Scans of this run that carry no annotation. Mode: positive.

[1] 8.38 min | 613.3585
  120.077 8
  121.087 8
  141.012 6
  293.098 8
  300.130 7
  301.155 13
  303.165 8
  305.186 100
  306.184 18
  343.167 11
  365.320 18
  367.297 8
  383.330 42
  384.323 19
  385.302 12
  401.329 11
  402.331 7
  468.264 7
  469.263 7
  470.250 7
  486.261 57
  487.257 11
  593.304 8
  594.316 9
  595.343 8
  596.355 7
  611.347 15
  613.354 12

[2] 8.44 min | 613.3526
  109.097 8
  121.092 5
  126.085 6
  133.140 6
  180.101 16
  293.110 6
  305.183 100
  306.191 18
  343.162 16
  361.177 6
  365.319 16
  366.341 6
  383.332 68
  384.322 19
  385.322 10
  387.339 7
  401.340 24
  403.320 6
  468.255 12
  470.260 8
  486.253 30
  487.258 21
  488.253 7
  593.322 17
  594.341 9
  595.329 8
  596.369 7
  611.340 17

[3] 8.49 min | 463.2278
  97.079 36
  103.053 26
  110.066 17
  133.065 28
  149.046 19
  255.001 24
  261.121 16
  270.953 16
  275.113 16
  285.177 34
  287.195 100
  287.286 26
  288.194 21
  302.028 35
  307.132 18
  319.244 33
  321.140 17
  323.996 66
  332.124 22
  339.269 16
  347.011 29
  363.990 20
  367.135 41
  394.015 22
  395.998 18
  407.179 24
  427.209 19
  438.087 17

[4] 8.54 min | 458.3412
  95.075 3
  99.084 4
  103.024 3
  109.076 3
  112.093 3
  114.095 3
  117.085 3
  129.071 3
  271.120 3
  281.214 4
  297.235 3
  302.012 4
  315.054 4
  315.256 11
  316.272 3
  335.174 3
  346.015 8
  349.156 3
  353.280 3
  361.297 3
  367.319 3
  372.298 2
  381.267 4
  395.181 8
  401.257 3
  443.198 3
  456.316 9
  458.346 100

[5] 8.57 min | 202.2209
  100.110 100
  114.958 8
  142.150 79
  146.149 48
  169.963 7

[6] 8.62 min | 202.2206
  100.124 16
  104.043 13
  128.128 15
  129.149 8
  142.156 100
  142.818 5
  143.016 6

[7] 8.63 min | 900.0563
  102.057 34
  114.011 45
  127.041 54
  276.065 35
  284.117 45
  314.155 30
  343.167 33
  349.016 30
  350.157 31
  396.045 100
  397.064 35
  450.928 55
  452.017 34
  452.465 34
  464.965 25
  468.256 44
  506.142 27
  508.270 35
  517.139 37
  532.894 36
  555.059 33
  556.050 91
  558.035 55
  624.120 31
  742.012 26
  744.031 35
  804.555 28
  896.118 27

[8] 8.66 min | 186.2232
  95.043 25
  129.989 9
  130.064 6
  130.154 100
  131.053 13

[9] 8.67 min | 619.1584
  273.120 2
  315.165 3
  486.116 2
  497.127 2
  498.138 6
  499.154 9
  500.145 4
  501.132 40
  502.140 11
  503.136 3
  515.139 3
  517.154 2
  557.160 4
  558.178 6
  559.158 5
  560.140 30
  561.159 7
  562.145 3
  616.180 20
  617.178 18
  619.159 100

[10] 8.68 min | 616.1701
  264.260 2
  283.100 4
  299.136 11
  301.196 2
  312.143 2
  315.161 6
  316.137 3
  365.217 2
  383.318 3
  402.332 3
  483.133 3
  498.146 47
  499.145 30
  500.144 5
  501.131 58
  502.147 3
  515.173 3
  530.217 3
  542.134 3
  557.156 31
  558.160 13
  559.155 6
  560.147 27
  560.326 4
  561.147 6
  566.743 2
  614.175 9
  616.176 100

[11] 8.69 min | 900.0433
  64.996 36
  268.109 29
  285.109 52
  302.022 44
  309.057 28
  313.267 34
  385.935 34
  390.953 28
  393.949 35
  396.058 35
  398.043 100
  399.071 27
  408.961 31
  450.023 31
  482.320 31
  496.166 33
  502.153 28
  556.050 32
  557.055 59
  586.969 28
  611.286 35
  655.028 32
  673.176 28
  680.125 28
  690.224 30
  743.042 45
  764.121 30
  862.128 28

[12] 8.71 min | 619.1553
  296.126 2
  299.139 3
  315.174 2
  345.998 3
  347.123 2
  389.959 2
  415.243 2
  459.133 2
  484.125 2
  497.158 2
  498.135 11
  499.146 14
  500.143 3
  501.134 38
  502.139 18
  503.150 3
  515.166 3
  516.161 2
  546.127 2
  557.154 5
  558.157 10
  559.135 3
  560.146 31
  561.145 11
  562.156 2
  616.182 17
  617.180 21
  619.160 100

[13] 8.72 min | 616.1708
  109.112 7
  285.114 6
  299.124 11
  311.050 5
  383.361 8
  384.327 11
  401.332 6
  415.234 6
  496.172 6
  497.117 7
  498.149 100
  499.148 43
  500.150 8
  501.139 83
  502.128 18
  502.504 5
  515.135 8
  516.135 8
  541.129 5
  555.143 6
  556.170 5
  557.156 80
  558.160 35
  559.149 9
  560.156 59
  561.161 6
  597.232 10
  614.172 15

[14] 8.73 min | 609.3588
  108.073 3
  121.108 1
  122.117 1
  124.074 2
  130.045 4
  166.110 2
  271.221 1
  272.167 1
  285.158 3
  293.094 2
  299.179 6
  300.184 4
  338.037 1
  346.156 1
  357.179 1
  358.188 2
  359.195 31
  360.199 9
  374.037 1
  407.469 1
  416.336 1
  418.294 1
  480.993 1
  484.281 4
  485.266 2
  607.359 1
  609.362 100

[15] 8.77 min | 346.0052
  97.072 10
  98.072 5
  99.087 8
  100.948 4
  111.086 15
  112.099 32
  130.991 5
  131.967 4
  145.009 7
  258.023 8
  302.017 100
  303.033 8
  346.008 8

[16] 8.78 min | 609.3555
  120.077 5
  130.049 5
  136.114 5
  271.150 6
  285.154 45
  286.180 5
  289.208 4
  299.182 26
  319.200 6
  341.165 8
  358.190 4
  359.189 100
  360.199 22
  361.194 9
  371.252 4
  396.230 6
  416.314 11
  418.305 4
  431.204 5
  449.982 5
  463.211 4
  473.439 6
  484.284 23
  509.219 5
  557.109 4
  563.287 4
  601.295 5
  607.346 8

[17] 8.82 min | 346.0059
  95.055 6
  97.071 34
  98.082 8
  99.085 11
  111.086 35
  112.099 69
  113.090 11
  113.981 5
  114.968 10
  115.965 4
  116.982 5
  144.017 4
  145.980 10
  157.009 6
  172.026 6
  199.067 7
  246.104 7
  258.034 34
  264.267 6
  285.026 4
  302.019 100
  303.028 19
  327.262 5
  334.123 5
  337.091 5
  340.935 5
  344.083 4

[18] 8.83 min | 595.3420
  105.069 3
  108.071 2
  121.057 2
  122.087 2
  126.104 2
  136.107 2
  272.044 2
  272.153 2
  285.152 7
  303.009 2
  305.189 4
  323.231 2
  325.148 2
  326.097 2
  327.179 2
  333.084 2
  344.162 3
  345.178 31
  346.171 6
  368.000 3
  383.320 2
  385.090 2
  390.009 2
  397.295 2
  470.258 7
  472.243 2
  503.345 2
  595.347 100

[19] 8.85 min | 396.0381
  67.892 7
  283.094 41
  303.224 66
  315.240 36
  338.245 37
  345.695 12
  345.999 32
  347.190 32
  357.136 16
  362.425 17
  376.289 12
  377.461 8
  379.016 13
  379.320 100
  380.318 80
  380.946 18
  381.094 16
  388.952 17
  392.482 14
  393.760 14
  394.291 40

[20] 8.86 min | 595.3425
  120.091 2
  126.091 3
  166.122 3
  180.095 2
  267.117 2
  272.142 5
  285.162 3
  344.163 4
  345.174 21
  346.178 14
  383.307 2
  383.955 3
  391.998 2
  393.052 3
  396.151 3
  404.204 2
  414.316 2
  433.209 3
  439.998 3
  465.842 2
  470.253 4
  472.290 3
  555.295 2
  555.417 3
  567.026 2
  575.150 3
  592.465 5
  595.344 100

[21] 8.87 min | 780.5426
  123.071 5
  288.124 5
  289.177 6
  302.023 8
  344.164 7
  356.126 5
  366.267 6
  369.363 6
  396.988 5
  435.310 7
  437.186 12
  438.200 10
  442.268 7
  464.116 8
  477.176 6
  481.134 6
  489.233 5
  491.104 6
  502.255 5
  537.533 5
  670.068 5
  681.688 6
  696.065 5
  763.342 5
  765.555 5
  772.941 5
  777.369 6
  780.554 100

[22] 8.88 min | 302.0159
  91.043 8
  105.078 7
  264.133 4
  264.263 11
  281.018 8
  281.133 5
  282.275 100
  283.274 64
  284.085 5
  284.275 10
  286.171 6
  299.996 5

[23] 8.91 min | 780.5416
  85.065 5
  136.068 5
  175.185 6
  184.072 6
  282.057 6
  294.087 5
  315.092 5
  356.110 8
  367.992 5
  403.141 5
  438.191 6
  490.282 5
  504.930 7
  524.460 6
  530.939 7
  542.479 5
  553.325 5
  559.130 6
  560.164 5
  626.304 5
  632.471 5
  664.962 5
  666.458 6
  671.028 5
  685.700 6
  685.947 6
  763.310 5
  780.542 100

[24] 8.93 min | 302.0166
  105.068 16
  112.100 18
  160.015 12
  264.268 16
  281.948 4
  282.058 9
  282.277 100
  283.288 41
  284.274 10
  285.205 5

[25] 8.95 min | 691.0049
  102.050 17
  124.995 63
  293.080 18
  323.998 28
  338.096 17
  342.113 17
  346.008 100
  348.004 19
  355.290 18
  371.049 19
  394.668 19
  400.424 24
  401.018 21
  405.246 22
  412.073 19
  474.948 18
  500.172 19
  556.196 20
  585.012 21
  603.036 39
  647.027 22
  648.027 23
  655.316 22
  664.196 28
  671.535 18
  678.091 19
  687.427 19
  688.203 23

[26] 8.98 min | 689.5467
  104.106 48
  107.081 56
  108.072 44
  132.069 53
  184.067 52
  250.139 42
  264.235 48
  282.971 57
  304.236 37
  343.006 39
  345.210 43
  346.007 89
  383.308 66
  393.865 37
  469.054 38
  485.667 41
  516.096 41
  525.391 37
  549.467 42
  588.182 43
  608.192 39
  627.471 51
  646.116 41
  647.024 81
  647.152 100
  648.021 47
  671.634 39
  687.141 41

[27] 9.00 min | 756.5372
  110.083 7
  140.993 7
  184.082 9
  351.096 8
  389.955 5
  396.048 6
  401.118 10
  401.917 5
  414.970 6
  429.107 6
  441.007 7
  468.284 7
  492.189 6
  577.001 7
  579.000 6
  596.401 6
  619.756 7
  668.089 6
  669.998 8
  692.070 6
  705.936 5
  713.059 6
  725.779 6
  741.330 8
  741.542 8
  754.496 25
  754.739 9
  756.542 100

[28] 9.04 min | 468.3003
  97.061 9
  100.982 5
  104.109 58
  105.069 6
  119.068 6
  124.994 16
  127.011 9
  265.126 6
  268.300 9
  275.222 7
  287.095 7
  303.017 6
  330.243 6
  336.123 7
  349.249 6
  390.965 7
  391.213 9
  397.285 8
  408.305 6
  417.323 10
  429.245 9
  439.835 6
  448.234 6
  450.273 13
  451.323 9
  466.379 5
  466.519 8
  468.295 100

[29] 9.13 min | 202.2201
  100.112 43
  102.116 8
  130.163 22
  142.152 100
  143.158 7
  145.139 9
  202.219 11

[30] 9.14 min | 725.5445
  146.971 5
  258.031 5
  304.977 5
  361.272 10
  369.268 5
  382.052 8
  382.164 5
  414.303 5
  454.998 5
  462.349 6
  542.482 5
  585.504 13
  593.734 5
  647.022 9
  648.022 7
  665.468 9
  666.475 15
  667.477 9
  669.025 6
  690.015 10
  691.008 24
  692.036 8
  712.994 6
  714.190 6
  722.583 9
  722.987 5
  723.541 34
  725.551 100

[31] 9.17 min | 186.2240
  117.037 8
  118.966 13
  120.012 7
  128.140 13
  130.160 100
  131.157 23
  142.157 9
  186.223 22

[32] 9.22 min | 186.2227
  99.046 19
  128.137 79
  130.156 100
  131.162 21
  157.168 15

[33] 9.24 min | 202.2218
  100.110 75
  112.068 11
  142.156 100
  144.135 13
  146.139 13

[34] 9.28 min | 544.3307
  104.105 11
  107.043 4
  121.027 3
  122.095 3
  124.999 33
  129.044 4
  139.022 3
  184.073 11
  284.094 3
  297.219 3
  313.266 3
  322.053 3
  333.923 4
  338.248 4
  387.108 3
  405.928 3
  414.297 21
  415.302 4
  432.304 9
  470.937 3
  483.241 7
  511.411 3
  521.927 3
  524.264 3
  526.328 11
  527.317 5
  542.309 17
  544.333 100

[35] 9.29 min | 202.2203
  94.044 11
  100.106 79
  104.866 9
  142.161 100
  143.154 22
  144.169 15
  166.185 13

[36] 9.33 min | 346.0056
  94.964 4
  96.076 5
  97.069 33
  99.091 23
  111.084 30
  112.097 46
  113.090 6
  113.959 9
  114.965 7
  117.953 6
  118.967 6
  121.090 7
  125.010 6
  125.993 6
  127.975 7
  135.967 6
  156.124 6
  174.027 6
  258.034 16
  264.269 5
  276.030 12
  301.025 12
  302.019 100
  303.016 5
  303.227 4
  327.260 5
  328.273 7
  346.002 6

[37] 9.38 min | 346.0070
  84.954 10
  96.067 13
  97.072 14
  98.077 23
  99.089 23
  100.950 12
  102.953 11
  111.097 45
  112.096 86
  113.098 11
  113.978 9
  116.948 20
  124.997 12
  136.962 11
  139.992 12
  251.254 11
  256.029 13
  258.041 22
  259.030 22
  264.266 12
  284.155 12
  285.055 11
  300.028 10
  302.018 100
  302.182 12
  303.027 39
  303.907 15
  344.044 11

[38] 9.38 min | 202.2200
  100.112 68
  101.123 13
  142.156 100
  143.159 17
  144.132 17
  185.222 8

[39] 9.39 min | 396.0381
  104.106 49
  115.078 35
  143.055 6
  154.065 44
  291.171 8
  291.253 19
  323.112 38
  332.233 17
  346.003 20
  360.337 15
  361.263 28
  377.651 19
  379.162 13
  379.314 100
  380.149 9
  380.312 50
  380.888 14
  381.249 13
  392.000 11
  392.086 10
  393.800 13
  394.166 20
  394.358 6

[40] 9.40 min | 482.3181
  98.982 13
  102.088 6
  104.104 31
  105.104 8
  106.056 5
  108.042 7
  124.993 8
  258.029 6
  294.230 5
  301.096 6
  306.039 5
  323.989 7
  324.123 11
  327.050 6
  336.156 7
  339.159 5
  340.092 5
  367.295 5
  369.004 5
  405.221 5
  427.307 6
  431.293 7
  439.303 6
  458.342 5
  464.297 43
  465.328 6
  466.297 6
  482.322 100

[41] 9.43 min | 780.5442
  98.985 4
  104.098 6
  124.997 3
  127.008 4
  184.074 3
  185.038 1
  185.874 1
  337.278 2
  410.112 2
  427.081 2
  436.300 3
  455.474 2
  464.238 2
  485.238 2
  520.190 1
  521.322 3
  523.229 3
  524.824 1
  542.517 1
  571.670 1
  578.716 2
  646.002 3
  684.997 2
  703.538 2
  714.135 2
  729.453 2
  747.468 1
  780.545 100

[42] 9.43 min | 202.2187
  100.109 43
  142.155 100
  143.168 17
  155.964 6

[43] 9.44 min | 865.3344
  104.105 75
  105.107 17
  184.061 19
  306.239 16
  315.072 20
  331.988 15
  346.024 13
  352.306 19
  374.070 13
  383.268 12
  396.059 17
  453.246 17
  496.756 10
  502.309 21
  503.340 20
  505.032 22
  520.340 52
  521.336 100
  522.325 57
  523.359 44
  543.030 14
  577.062 16
  645.110 11
  686.734 15
  716.462 10
  717.457 13
  785.481 15
  794.462 14

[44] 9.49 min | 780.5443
  98.979 6
  116.051 2
  125.024 4
  184.077 5
  269.092 4
  291.181 3
  349.834 2
  369.300 5
  385.271 3
  418.842 1
  436.199 4
  460.062 3
  520.345 4
  520.495 3
  522.486 3
  566.554 2
  622.566 2
  639.502 2
  640.524 3
  666.145 3
  691.021 3
  702.442 1
  703.629 2
  729.414 2
  775.691 1
  777.834 1
  778.533 2
  780.546 100

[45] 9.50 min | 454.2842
  98.981 8
  104.105 19
  111.094 4
  282.280 12
  290.012 5
  308.276 4
  312.209 4
  313.271 100
  314.271 29
  371.054 6
  403.272 5
  422.895 6
  452.234 44

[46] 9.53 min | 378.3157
  112.098 8
  124.994 6
  145.124 100
  162.119 4
  302.036 5
  316.132 5
  322.008 5
  333.043 4
  341.262 5
  341.373 4
  344.994 5
  346.003 19
  349.406 6
  361.301 13
  362.306 6
  376.029 6

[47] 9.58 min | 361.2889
  84.955 4
  97.078 17
  99.085 7
  102.968 4
  111.086 10
  112.093 25
  117.061 7
  131.049 7
  134.973 6
  258.040 13
  260.005 5
  265.119 7
  297.128 10
  298.126 6
  300.032 15
  302.017 100
  308.227 5
  327.268 10
  328.278 4
  342.012 4
  343.124 5
  343.984 7
  345.250 4
  346.006 65
  346.169 4
  351.289 8

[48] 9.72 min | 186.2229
  130.158 100
  131.163 11
  131.950 12
  155.969 17

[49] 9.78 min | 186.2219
  128.019 4
  128.133 19
  129.145 10
  130.158 100

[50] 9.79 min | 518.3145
  104.104 41
  459.247 100
  460.247 32

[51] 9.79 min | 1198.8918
  104.103 18
  184.073 19
  478.328 8
  496.337 100
  497.343 22
  518.316 5
  703.576 17
  704.572 8
  1196.880 8
  1198.904 73

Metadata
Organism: Homo sapiens
Instrument: micrOTOF-Q II
Project: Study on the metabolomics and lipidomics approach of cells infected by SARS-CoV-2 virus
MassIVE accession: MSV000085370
